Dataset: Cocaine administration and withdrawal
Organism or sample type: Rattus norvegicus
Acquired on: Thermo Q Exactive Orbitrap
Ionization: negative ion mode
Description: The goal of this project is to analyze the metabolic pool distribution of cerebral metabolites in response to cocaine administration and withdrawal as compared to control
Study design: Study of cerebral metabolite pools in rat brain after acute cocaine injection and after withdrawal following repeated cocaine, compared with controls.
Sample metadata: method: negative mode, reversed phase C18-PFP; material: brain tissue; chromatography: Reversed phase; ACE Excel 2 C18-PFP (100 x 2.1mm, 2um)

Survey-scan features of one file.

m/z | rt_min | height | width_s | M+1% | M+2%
194.2 | 2.14 | 6.8e4 | 2 | 22 | -
751.8 | 2.14 | 4.7e4 | 2 | 34 | 17
727.0 | 2.14 | 3.8e4 | 2 | 42 | 14
208.1 | 2.14 | 2.9e6 | 2 | 12 | 2
417.1 | 2.14 | 4.4e5 | 2 | 26 | 6
207.1 | 2.14 | 2.7e5 | 2 | - | -
722.0 | 2.14 | 2.5e5 | 2 | 30 | 9
416.2 | 2.14 | 2.2e5 | 2 | - | -
564.2 | 2.14 | 1.7e5 | 2 | - | -
395.2 | 2.14 | 6.5e4 | 2 | 35 | 8
648.4 | 2.14 | 5.3e4 | 2 | 40 | -
573.2 | 2.14 | 4.3e4 | 3 | - | -
365.1 | 2.15 | 4.7e5 | 2 | 16 | 3
573.9 | 2.15 | 2.0e5 | 2 | 28 | -
412.1 | 2.16 | 2.2e5 | 2 | 29 | 8
568.8 | 2.16 | 1.3e5 | 2 | 32 | 8
411.4 | 2.16 | 1.2e5 | 2 | - | -
559.8 | 2.16 | 8.2e4 | 2 | 48 | -
549.2 | 2.16 | 5.9e4 | 1 | 29 | -
638.3 | 2.16 | 4.2e4 | 1 | 57 | 29
203.1 | 2.17 | 2.8e6 | 2 | 14 | 2
407.0 | 2.17 | 8.2e5 | 2 | 23 | 5
544.1 | 2.17 | 2.9e5 | 2 | 31 | 6
429.2 | 2.17 | 8.6e4 | 2 | 29 | 6
272.1 | 2.18 | 1.3e5 | 2 | 13 | 8
633.2 | 2.18 | 1.2e5 | 2 | 58 | -
427.2 | 2.18 | 9.1e4 | 2 | 23 | -
241.1 | 2.18 | 6.8e4 | 2 | - | -
222.1 | 2.18 | 6.4e4 | 2 | 13 | 3
258.1 | 2.19 | 4.7e4 | 2 | 16 | -
356.1 | 2.22 | 2.1e5 | 2 | 18 | -
416.1 | 2.23 | 4.1e4 | 2 | 31 | -
607.9 | 2.25 | 4.7e4 | 3 | 25 | 8
249.1 | 2.26 | 2.6e5 | 2 | 15 | 2
498.9 | 2.26 | 6.6e4 | 1 | 30 | 7
423.2 | 2.28 | 3.9e4 | 2 | 26 | 18
194.1 | 2.29 | 2.3e5 | 2 | 13 | 2
122.0 | 2.36 | 5.8e4 | 2 | 7 | -
389.1 | 2.38 | 5.2e4 | 2 | 21 | 10
444.1 | 2.39 | 4.3e4 | 2 | 30 | -
269.1 | 2.40 | 5.0e4 | 2 | 22 | 10
851.2 | 2.41 | 4.8e4 | 2 | 45 | 19
260.1 | 2.41 | 4.0e4 | 2 | - | -
224.0 | 2.43 | 5.0e4 | 2 | - | -
192.0 | 2.43 | 3.6e4 | 2 | 13 | -
231.1 | 2.44 | 1.5e5 | 2 | 13 | -
822.7 | 2.53 | 5.7e4 | 2 | 32 | -
309.0 | 2.57 | 6.4e4 | 2 | 14 | 5
414.2 | 2.60 | 2.0e5 | 4 | 26 | 4
858.2 | 2.63 | 6.2e4 | 2 | 28 | 6
389.1 | 2.63 | 4.1e5 | 2 | 18 | 9
422.1 | 2.64 | 5.9e4 | 5 | 24 | -
225.2 | 2.65 | 5.7e4 | 24 | - | -
810.6 | 2.65 | 4.7e4 | 3 | - | -
446.2 | 2.71 | 1.1e5 | 2 | 21 | 7
414.1 | 2.72 | 1.9e5 | 2 | 25 | -
800.9 | 2.72 | 6.2e4 | 2 | 45 | -
814.9 | 2.72 | 5.5e4 | 2 | - | -
187.0 | 2.73 | 1.3e5 | 2 | 9 | 7
400.2 | 2.76 | 4.3e5 | 2 | 22 | 4
800.9 | 2.76 | 1.0e5 | 2 | 40 | 11
823.1 | 2.76 | 3.9e4 | 2 | 53 | -
739.1 | 2.83 | 2.3e5 | 2 | 29 | -
336.1 | 2.88 | 6.8e4 | 2 | 9 | 8
822.9 | 2.88 | 5.5e4 | 1 | 17 | 29
198.0 | 2.88 | 4.6e6 | 2 | 11 | -
200.0 | 2.88 | 1.4e6 | 2 | 11 | -
396.8 | 2.88 | 7.3e5 | 2 | 25 | -
398.9 | 2.88 | 4.4e5 | 2 | 25 | 18
419.1 | 2.88 | 1.4e5 | 2 | 27 | -
821.0 | 2.88 | 1.0e5 | 2 | 29 | -
471.2 | 2.88 | 6.3e4 | 2 | 21 | 13
421.1 | 2.88 | 6.1e4 | 2 | 31 | 22
618.1 | 2.88 | 5.7e4 | 2 | 54 | -
620.2 | 2.88 | 5.5e4 | 3 | 42 | -
181.0 | 2.88 | 5.1e4 | 2 | 10 | -
818.9 | 2.89 | 5.8e4 | 2 | 62 | -
748.8 | 2.89 | 3.7e4 | 2 | 58 | -
822.8 | 2.89 | 3.6e4 | 1 | 55 | -
302.2 | 2.90 | 4.5e4 | 2 | 15 | -
736.0 | 2.90 | 6.4e4 | 1 | 38 | -
537.0 | 2.92 | 1.0e5 | 2 | 28 | 14
898.0 | 2.92 | 8.3e4 | 2 | 42 | -
607.8 | 2.92 | 6.3e4 | 2 | 21 | 8
900.0 | 2.92 | 4.6e4 | 2 | 25 | -
783.1 | 2.92 | 3.9e4 | 1 | 40 | -
360.1 | 2.93 | 5.7e5 | 4 | 19 | -
245.1 | 2.93 | 3.1e5 | 2 | 15 | 2
362.1 | 2.93 | 1.8e5 | 4 | 22 | 4
723.0 | 2.93 | 1.8e5 | 4 | 37 | 27
605.9 | 2.93 | 1.1e5 | 2 | 37 | -
491.0 | 2.93 | 5.1e4 | 3 | 33 | -
991.7 | 2.93 | 4.5e4 | 4 | 20 | -
720.9 | 2.93 | 3.2e5 | 4 | 34 | -
743.1 | 2.93 | 4.3e4 | 4 | 42 | -
745.1 | 2.94 | 4.0e4 | 4 | 41 | -
888.7 | 2.96 | 5.9e4 | 2 | - | -
735.9 | 2.98 | 6.3e4 | 3 | 41 | -
255.1 | 3.00 | 7.4e5 | 2 | 16 | 2
750.9 | 3.00 | 2.8e5 | 2 | 42 | 21
375.2 | 3.00 | 6.8e4 | 2 | 23 | -
773.0 | 3.00 | 4.0e4 | 3 | 43 | -
528.3 | 3.01 | 4.3e4 | 2 | 22 | -
350.1 | 3.01 | 5.4e4 | 2 | 20 | 11
726.1 | 3.01 | 3.6e4 | 2 | 42 | 19
530.9 | 3.06 | 6.0e4 | 3 | 26 | 17
265.1 | 3.07 | 3.1e5 | 2 | 17 | 7
293.1 | 3.08 | 1.7e5 | 2 | 12 | 7
226.1 | 3.11 | 1.1e5 | 2 | 26 | -
506.9 | 3.11 | 4.3e4 | 3 | 26 | -
242.0 | 3.12 | 9.6e5 | 2 | 15 | -
244.0 | 3.12 | 9.6e5 | 2 | 10 | 1
486.8 | 3.12 | 2.2e5 | 2 | 42 | -
484.7 | 3.12 | 1.4e5 | 2 | - | -
488.8 | 3.12 | 1.0e5 | 2 | 20 | 8
486.1 | 3.12 | 8.3e4 | 3 | - | -
509.0 | 3.12 | 7.6e4 | 2 | 24 | -
619.4 | 3.12 | 4.4e4 | 3 | 44 | -
754.0 | 3.12 | 4.1e4 | 2 | 43 | -
528.3 | 3.14 | 1.3e5 | 2 | 29 | 7
337.1 | 3.27 | 6.3e4 | 2 | 20 | 4
350.2 | 3.36 | 3.9e4 | 2 | 20 | 11
895.1 | 3.46 | 3.5e5 | 2 | 29 | 4
951.8 | 3.46 | 6.2e4 | 3 | 94 | -
596.5 | 3.46 | 3.7e4 | 2 | - | -
824.8 | 3.46 | 4.9e4 | 2 | 20 | 4
329.2 | 3.49 | 5.8e4 | 2 | 24 | -
723.3 | 3.52 | 5.6e4 | 2 | - | -
849.7 | 3.53 | 1.1e5 | 2 | - | -
679.6 | 3.53 | 5.8e4 | 3 | - | -
774.0 | 3.55 | 5.4e4 | 2 | 24 | -
748.1 | 3.58 | 9.3e4 | 2 | 5 | -
598.2 | 3.58 | 4.6e4 | 2 | - | -
798.9 | 3.60 | 1.6e5 | 2 | 5 | -
451.4 | 3.60 | 1.2e5 | 2 | 28 | 5
638.9 | 3.60 | 9.3e4 | 2 | 9 | -
513.1 | 3.60 | 5.8e4 | 2 | 50 | -
410.3 | 3.66 | 5.3e4 | 3 | 26 | 7
881.7 | 3.73 | 6.9e4 | 4 | - | -
257.2 | 3.74 | 4.4e4 | 2 | 14 | -
830.9 | 3.79 | 6.5e4 | 2 | - | -
869.5 | 3.80 | 3.7e4 | 3 | 51 | 22
614.9 | 3.81 | 4.2e4 | 2 | 18 | -
457.2 | 3.83 | 1.0e5 | 2 | 30 | 8
665.8 | 3.84 | 6.7e4 | 2 | 9 | -
749.0 | 3.88 | 5.3e4 | 2 | - | -
795.6 | 3.90 | 7.4e4 | 2 | 47 | 5
596.9 | 3.92 | 9.1e4 | 2 | - | -
647.7 | 3.93 | 7.5e4 | 2 | - | -
863.9 | 3.93 | 5.1e4 | 2 | 9 | -
680.2 | 3.96 | 4.0e4 | 2 | - | -
838.1 | 3.98 | 4.5e4 | 2 | - | -
332.1 | 4.05 | 4.1e4 | 2 | 24 | 11
158.1 | 4.06 | 2.3e6 | 2 | 9 | 1
157.4 | 4.06 | 5.6e5 | 2 | - | -
156.3 | 4.07 | 8.0e4 | 2 | - | -
355.1 | 4.07 | 4.5e4 | 2 | 21 | -
487.3 | 4.11 | 1.3e6 | 2 | 25 | 4
243.3 | 4.11 | 4.2e5 | 2 | 5 | -
975.4 | 4.11 | 1.7e5 | 2 | 44 | 15
509.3 | 4.11 | 1.1e5 | 3 | 28 | 10
997.4 | 4.11 | 7.2e4 | 2 | 59 | 27
444.3 | 4.12 | 6.9e4 | 2 | 27 | 8
283.2 | 4.13 | 1.7e5 | 2 | 18 | 3
594.3 | 4.13 | 4.0e4 | 2 | 30 | 16
410.3 | 4.16 | 5.3e4 | 2 | 23 | 9
444.2 | 4.17 | 1.7e5 | 2 | 30 | -
471.3 | 4.20 | 4.4e4 | 4 | 29 | 11
446.3 | 4.22 | 5.8e4 | 2 | 28 | 8
414.3 | 4.24 | 6.0e4 | 2 | 28 | -
804.1 | 4.26 | 4.9e4 | 2 | 9 | -
549.5 | 4.30 | 4.0e4 | 2 | 28 | 9
423.3 | 4.35 | 3.7e4 | 2 | 22 | 14
285.2 | 4.40 | 4.4e5 | 2 | 18 | 2
142.1 | 4.40 | 4.6e4 | 2 | - | -
444.3 | 4.45 | 9.2e4 | 2 | 32 | -
471.3 | 4.45 | 9.0e4 | 2 | 26 | -
187.1 | 4.45 | 4.5e4 | 2 | - | -
309.2 | 4.46 | 8.3e4 | 2 | 17 | -
471.3 | 4.51 | 1.0e5 | 2 | 27 | 7
493.3 | 4.51 | 3.8e4 | 2 | 29 | -
333.3 | 4.53 | 1.9e5 | 2 | 23 | 5
341.2 | 4.55 | 4.0e4 | 2 | 21 | -
444.3 | 4.55 | 3.9e4 | 2 | 30 | 22
157.1 | 4.60 | 7.1e4 | 2 | 13 | -
335.3 | 4.62 | 9.8e4 | 2 | 20 | -
239.2 | 4.62 | 3.9e4 | 2 | 15 | -
293.1 | 4.65 | 5.1e5 | 2 | 21 | 3
311.3 | 4.66 | 8.2e5 | 2 | 19 | 3
155.2 | 4.66 | 7.9e4 | 2 | - | -
333.2 | 4.66 | 6.7e4 | 2 | 26 | -
243.1 | 4.68 | 3.9e5 | 2 | 15 | 2
305.1 | 4.69 | 3.9e4 | 2 | 28 | -
335.2 | 4.71 | 5.5e4 | 2 | 21 | -
364.2 | 4.71 | 3.8e4 | 2 | 33 | -
357.2 | 4.72 | 7.3e4 | 2 | 22 | -
422.3 | 4.72 | 7.3e4 | 2 | 33 | 13
382.0 | 4.80 | 5.8e4 | 2 | 28 | 23
380.0 | 4.81 | 1.0e5 | 2 | 34 | -
374.3 | 4.81 | 3.7e4 | 2 | 29 | -
422.3 | 4.82 | 1.5e5 | 2 | 24 | 9
857.1 | 4.86 | 5.4e4 | 2 | - | -
999.8 | 4.86 | 5.0e4 | 2 | - | -
313.3 | 4.86 | 3.2e5 | 2 | 22 | -
277.2 | 4.86 | 6.4e4 | 2 | 29 | -
361.3 | 4.88 | 7.4e4 | 2 | 24 | -
455.4 | 4.88 | 6.0e4 | 1 | 26 | -
397.3 | 4.89 | 6.2e4 | 2 | 28 | -
190.2 | 4.90 | 5.6e6 | 2 | 11 | 1
189.5 | 4.90 | 1.6e6 | 1 | - | -
188.4 | 4.90 | 1.6e5 | 2 | - | -
241.2 | 4.91 | 3.7e5 | 3 | 17 | 5
215.2 | 4.91 | 5.6e4 | 2 | - | -
311.2 | 4.92 | 4.6e4 | 3 | 25 | -
297.1 | 4.93 | 7.4e4 | 2 | 22 | 13
171.1 | 4.93 | 5.1e4 | 2 | 11 | -
376.3 | 4.93 | 4.1e4 | 2 | 32 | -
422.3 | 4.94 | 1.3e5 | 2 | 26 | 14
514.3 | 4.99 | 1.7e5 | 2 | 31 | 11
422.3 | 4.99 | 6.9e4 | 2 | 21 | -
267.2 | 4.99 | 4.2e4 | 4 | - | -
497.2 | 4.99 | 3.9e4 | 3 | 35 | 27
243.2 | 5.00 | 1.5e5 | 2 | 17 | -
464.4 | 5.00 | 5.2e4 | 2 | 35 | 15
241.2 | 5.01 | 2.9e5 | 2 | 15 | -
407.3 | 5.01 | 8.6e5 | 2 | 27 | 5
815.4 | 5.01 | 9.2e4 | 2 | 48 | 17
491.0 | 5.01 | 8.4e4 | 2 | 30 | 12
838.6 | 5.01 | 7.3e4 | 2 | - | -
223.2 | 5.03 | 1.2e5 | 2 | 16 | -
279.2 | 5.03 | 7.2e4 | 2 | 20 | -
243.2 | 5.05 | 8.2e5 | 2 | 15 | 2
293.3 | 5.06 | 5.0e4 | 2 | 26 | -
221.2 | 5.06 | 1.5e6 | 2 | 14 | -
269.2 | 5.06 | 2.6e5 | 3 | 19 | -
316.2 | 5.06 | 5.4e4 | 2 | - | -
255.2 | 5.07 | 1.3e5 | 2 | 23 | -
197.2 | 5.07 | 1.2e5 | 2 | 15 | -
327.3 | 5.07 | 1.1e5 | 2 | 27 | -
277.1 | 5.08 | 5.6e5 | 2 | 14 | -
249.2 | 5.10 | 2.1e5 | 2 | 22 | 6
241.2 | 5.12 | 1.7e5 | 2 | 18 | -
659.3 | 5.13 | 1.7e5 | 2 | 30 | -
681.3 | 5.13 | 1.0e5 | 2 | 29 | -
271.3 | 5.13 | 3.2e5 | 3 | 22 | 7
317.1 | 5.13 | 3.0e5 | 2 | 18 | -
295.2 | 5.13 | 2.1e5 | 3 | 23 | -
635.2 | 5.14 | 1.0e6 | 2 | 29 | 7
657.3 | 5.14 | 2.9e5 | 2 | 33 | -
679.3 | 5.14 | 4.3e4 | 3 | 28 | -
448.4 | 5.15 | 5.5e4 | 2 | 38 | -
267.2 | 5.15 | 4.4e4 | 2 | 26 | -
457.3 | 5.15 | 4.0e4 | 2 | 28 | -
319.3 | 5.15 | 3.6e4 | 5 | 35 | -
223.1 | 5.16 | 1.6e6 | 2 | 17 | -
391.3 | 5.16 | 8.6e4 | 4 | - | -
247.2 | 5.16 | 7.6e6 | 2 | 17 | 2
211.2 | 5.16 | 1.4e5 | 2 | 21 | -
199.2 | 5.17 | 8.3e5 | 2 | 14 | 1
330.2 | 5.17 | 8.3e4 | 2 | - | -
661.2 | 5.18 | 5.3e5 | 2 | 34 | 7
683.3 | 5.18 | 2.1e5 | 2 | 33 | 14
445.2 | 5.19 | 6.2e4 | 2 | 41 | 20
397.2 | 5.20 | 6.9e4 | 2 | - | -
265.2 | 5.22 | 8.2e4 | 2 | 17 | 16
286.2 | 5.22 | 7.1e4 | 2 | 27 | 5
357.0 | 5.22 | 5.3e4 | 2 | - | -
261.2 | 5.22 | 4.4e4 | 2 | - | -
356.0 | 5.22 | 4.4e4 | 4 | - | -
225.2 | 5.23 | 3.9e6 | 2 | 14 | -
297.2 | 5.23 | 5.1e5 | 2 | 23 | -
501.1 | 5.23 | 8.3e4 | 2 | 39 | 23
249.2 | 5.23 | 9.1e6 | 2 | 16 | 2
498.8 | 5.23 | 1.2e5 | 2 | - | -
273.1 | 5.23 | 7.1e4 | 2 | 29 | -
663.3 | 5.23 | 4.1e4 | 2 | 40 | -
398.3 | 5.24 | 8.1e4 | 5 | - | -
441.3 | 5.24 | 5.6e4 | 2 | 27 | -
462.6 | 5.24 | 4.9e4 | 2 | 33 | -
213.2 | 5.25 | 8.4e6 | 1 | 14 | 1
299.2 | 5.25 | 7.6e5 | 1 | 16 | 5
281.3 | 5.25 | 6.2e5 | 5 | 19 | -
591.3 | 5.25 | 6.8e4 | 1 | 44 | -
237.2 | 5.25 | 4.9e4 | 4 | - | -
354.9 | 5.25 | 1.3e5 | 5 | - | -
293.2 | 5.25 | 4.2e4 | 1 | - | -
385.1 | 5.26 | 6.1e4 | 2 | 20 | 19
233.2 | 5.26 | 5.0e4 | 2 | 22 | -
354.2 | 5.26 | 4.5e4 | 3 | - | -
275.2 | 5.26 | 1.9e6 | 2 | 19 | 4
398.9 | 5.26 | 2.5e5 | 3 | 20 | 6
359.2 | 5.26 | 3.8e4 | 2 | 27 | -
311.2 | 5.28 | 5.8e5 | 2 | 19 | 7
394.9 | 5.28 | 5.9e4 | 2 | 33 | -
263.2 | 5.28 | 3.9e4 | 2 | - | -
251.2 | 5.28 | 2.9e6 | 2 | 17 | -
239.2 | 5.28 | 6.4e5 | 2 | 16 | -
291.2 | 5.28 | 3.8e4 | 3 | - | -
617.3 | 5.29 | 6.9e5 | 1 | 30 | -
518.3 | 5.29 | 7.0e4 | 2 | - | -
421.2 | 5.29 | 4.9e4 | 1 | - | -
254.4 | 5.30 | 1.4e6 | 1 | - | -
593.3 | 5.30 | 7.9e5 | 1 | 30 | -
939.1 | 5.30 | 4.3e4 | 5 | - | -
227.2 | 5.31 | 6.6e6 | 2 | 15 | 2
494.3 | 5.31 | 1.7e5 | 1 | 19 | -
660.1 | 5.31 | 5.3e4 | 2 | - | -
455.1 | 5.31 | 4.0e4 | 2 | 27 | -
601.6 | 5.31 | 3.6e4 | 1 | - | -
301.2 | 5.32 | 2.0e7 | 1 | 20 | 3
569.3 | 5.32 | 6.6e5 | 1 | 32 | 8
578.8 | 5.32 | 4.8e5 | 1 | 35 | -
385.0 | 5.32 | 4.2e4 | 1 | - | -
295.2 | 5.32 | 4.1e4 | 1 | - | -
634.0 | 5.32 | 4.0e4 | 2 | - | -
277.3 | 5.32 | 1.4e7 | 2 | 19 | 3
554.9 | 5.32 | 3.1e5 | 2 | - | -
833.7 | 5.32 | 4.5e4 | 1 | 45 | -
325.2 | 5.33 | 5.5e5 | 2 | 16 | -
531.7 | 5.33 | 2.1e5 | 2 | 19 | -
265.3 | 5.33 | 1.8e5 | 2 | 23 | -
529.8 | 5.33 | 1.3e5 | 2 | - | -
920.9 | 5.33 | 3.6e4 | 3 | - | -
506.0 | 5.34 | 1.3e6 | 2 | - | -
299.0 | 5.34 | 1.6e5 | 2 | 34 | -
716.6 | 5.34 | 6.1e4 | 4 | - | -
293.1 | 5.34 | 5.3e4 | 2 | 32 | -
688.6 | 5.34 | 5.3e4 | 3 | - | -
523.4 | 5.34 | 5.0e4 | 2 | - | -
485.4 | 5.34 | 4.3e4 | 2 | - | -
859.7 | 5.34 | 4.3e4 | 3 | - | -
261.2 | 5.34 | 4.0e4 | 2 | - | -
253.2 | 5.34 | 6.9e7 | 2 | 17 | 2
506.9 | 5.34 | 7.1e6 | 2 | 30 | 5
494.8 | 5.34 | 3.3e5 | 1 | 35 | 6
324.3 | 5.34 | 1.5e5 | 2 | - | -
585.0 | 5.34 | 6.1e4 | 2 | - | -
365.3 | 5.34 | 5.3e4 | 3 | 30 | -
518.6 | 5.34 | 4.3e4 | 2 | - | -
869.1 | 5.34 | 3.7e4 | 3 | - | -
725.1 | 5.34 | 3.6e4 | 5 | - | -
619.3 | 5.35 | 1.7e6 | 1 | 32 | 7
520.2 | 5.35 | 1.5e5 | 1 | 48 | -
586.4 | 5.35 | 4.1e4 | 2 | 46 | -
890.6 | 5.35 | 4.0e4 | 3 | - | -
241.3 | 5.35 | 3.2e6 | 3 | 18 | 2
595.3 | 5.35 | 2.6e6 | 1 | 29 | 7
235.2 | 5.35 | 8.0e4 | 1 | 17 | -
617.2 | 5.35 | 5.4e4 | 3 | - | -
684.4 | 5.35 | 4.2e4 | 2 | - | -
857.2 | 5.36 | 4.3e4 | 8 | - | -
857.5 | 5.37 | 6.6e4 | 3 | - | -
315.2 | 5.37 | 5.1e4 | 3 | - | -
327.2 | 5.37 | 2.2e6 | 2 | 25 | -
481.3 | 5.37 | 8.7e5 | 2 | 27 | 11
606.8 | 5.37 | 7.3e5 | 1 | 34 | -
630.7 | 5.37 | 2.4e5 | 2 | 28 | 12
873.7 | 5.37 | 6.8e4 | 3 | - | -
654.1 | 5.37 | 6.4e4 | 2 | - | -
748.6 | 5.37 | 5.0e4 | 3 | - | -
861.5 | 5.37 | 4.4e4 | 2 | 56 | -
279.3 | 5.38 | 5.4e7 | 2 | 18 | 2
303.2 | 5.38 | 2.2e7 | 2 | 21 | 4
558.8 | 5.38 | 4.8e6 | 2 | 27 | 3
582.8 | 5.38 | 1.6e6 | 2 | 38 | 13
606.2 | 5.38 | 4.4e5 | 3 | - | -
324.9 | 5.38 | 1.5e5 | 2 | - | -
785.1 | 5.38 | 7.3e4 | 1 | - | -
532.7 | 5.38 | 7.1e4 | 2 | - | -
610.9 | 5.38 | 6.6e4 | 2 | - | -
387.1 | 5.38 | 6.0e4 | 2 | 30 | -
634.8 | 5.38 | 5.8e4 | 2 | - | -
624.7 | 5.38 | 5.7e4 | 2 | - | -
689.6 | 5.38 | 5.6e4 | 3 | - | -
349.4 | 5.38 | 4.6e4 | 2 | - | -
635.9 | 5.38 | 4.5e4 | 2 | - | -
339.2 | 5.39 | 3.8e5 | 2 | 20 | 12
638.3 | 5.39 | 1.2e5 | 2 | 36 | -
556.8 | 5.39 | 6.8e4 | 3 | - | -
324.2 | 5.39 | 5.7e4 | 3 | - | -
611.4 | 5.39 | 5.5e4 | 2 | 52 | -
637.6 | 5.39 | 4.8e4 | 2 | - | -
363.1 | 5.39 | 3.9e4 | 3 | - | -
546.3 | 5.39 | 3.7e4 | 2 | - | -
291.3 | 5.39 | 9.1e4 | 2 | - | -
547.9 | 5.39 | 6.4e4 | 2 | - | -
347.3 | 5.39 | 4.2e4 | 3 | - | -
593.3 | 5.39 | 3.9e4 | 3 | 42 | -
267.3 | 5.40 | 4.7e6 | 1 | 18 | 3
878.4 | 5.40 | 1.5e5 | 6 | - | -
621.3 | 5.40 | 8.5e4 | 2 | 56 | -
329.3 | 5.41 | 1.0e7 | 1 | 23 | -
660.8 | 5.41 | 1.2e5 | 2 | - | -
608.8 | 5.41 | 1.2e5 | 3 | - | -
596.4 | 5.41 | 6.1e4 | 1 | - | -
381.3 | 5.41 | 5.9e4 | 3 | 27 | -
351.2 | 5.41 | 2.4e5 | 3 | 24 | -
221.2 | 5.41 | 1.2e5 | 2 | 18 | -
659.9 | 5.41 | 9.4e4 | 2 | 31 | -
760.6 | 5.41 | 4.4e4 | 4 | - | -
